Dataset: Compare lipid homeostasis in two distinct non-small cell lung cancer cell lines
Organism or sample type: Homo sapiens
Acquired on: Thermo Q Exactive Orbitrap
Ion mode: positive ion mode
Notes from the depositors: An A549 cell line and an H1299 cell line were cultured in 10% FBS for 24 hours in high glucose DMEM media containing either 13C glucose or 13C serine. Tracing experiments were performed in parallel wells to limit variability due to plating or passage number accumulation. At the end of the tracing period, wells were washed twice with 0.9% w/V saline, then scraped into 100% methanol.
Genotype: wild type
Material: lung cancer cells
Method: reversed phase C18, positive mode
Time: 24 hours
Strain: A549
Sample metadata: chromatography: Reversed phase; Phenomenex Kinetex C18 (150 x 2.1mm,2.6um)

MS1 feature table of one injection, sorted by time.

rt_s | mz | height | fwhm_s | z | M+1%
854 | 782.723 | 7.9e5 | 17 | 1 | 46
854 | 692.655 | 4.6e5 | 8 | - | -
854 | 965.865 | 3.6e5 | 9 | 1 | 62
854 | 634.640 | 3.2e5 | 7 | - | -
855 | 834.679 | 2.8e6 | 7 | 1 | 56
855 | 844.707 | 2.7e6 | 13 | - | -
855 | 800.707 | 1.5e6 | 7 | 1 | 45
855 | 812.698 | 1.5e6 | 7 | - | -
855 | 856.748 | 1.2e6 | 13 | - | -
855 | 794.687 | 1.1e6 | 7 | 1 | 57
855 | 858.756 | 8.4e5 | 12 | - | -
855 | 812.748 | 6.6e5 | 7 | 1 | 50
855 | 632.633 | 6.1e5 | 7 | 1 | 52
855 | 862.775 | 5.5e5 | 9 | 1 | 52
855 | 816.759 | 4.3e5 | 4 | 1 | 51
855 | 866.784 | 3.2e5 | 13 | - | -
856 | 650.645 | 3.2e5 | 4 | 1 | 58
856 | 822.636 | 2.4e5 | 7 | - | -
857 | 800.652 | 8.0e5 | 9 | 1 | 43
857 | 764.675 | 3.4e5 | 17 | 1 | 72
858 | 803.699 | 1.4e6 | 7 | - | -
858 | 784.622 | 5.0e5 | 13 | - | -
858 | 825.686 | 4.7e5 | 6 | 1 | 32
858 | 860.695 | 3.1e5 | 7 | 1 | 61
859 | 338.341 | 3.4e5 | 274 | - | -
859 | 1013.557 | 2.8e5 | 11 | - | -
860 | 947.911 | 1.4e6 | 7 | 1 | 68
860 | 772.273 | 5.2e5 | 6 | 1 | 74
860 | 856.676 | 3.4e5 | 11 | - | -
860 | 847.804 | 3.3e5 | 6 | - | -
860 | 1324.869 | 3.3e5 | 38 | - | -
861 | 859.666 | 3.5e5 | 5 | - | -
861 | 899.710 | 2.6e5 | 13 | - | -
861 | 835.766 | 3.5e6 | 8 | - | -
861 | 857.749 | 1.2e6 | 9 | - | -
861 | 843.790 | 1.1e6 | 7 | 1 | 41
861 | 859.754 | 8.8e5 | 9 | - | -
861 | 901.657 | 6.7e5 | 9 | 1 | 75
861 | 953.598 | 4.6e5 | 10 | 1 | 67
861 | 427.327 | 3.4e5 | 8 | 2 | 77
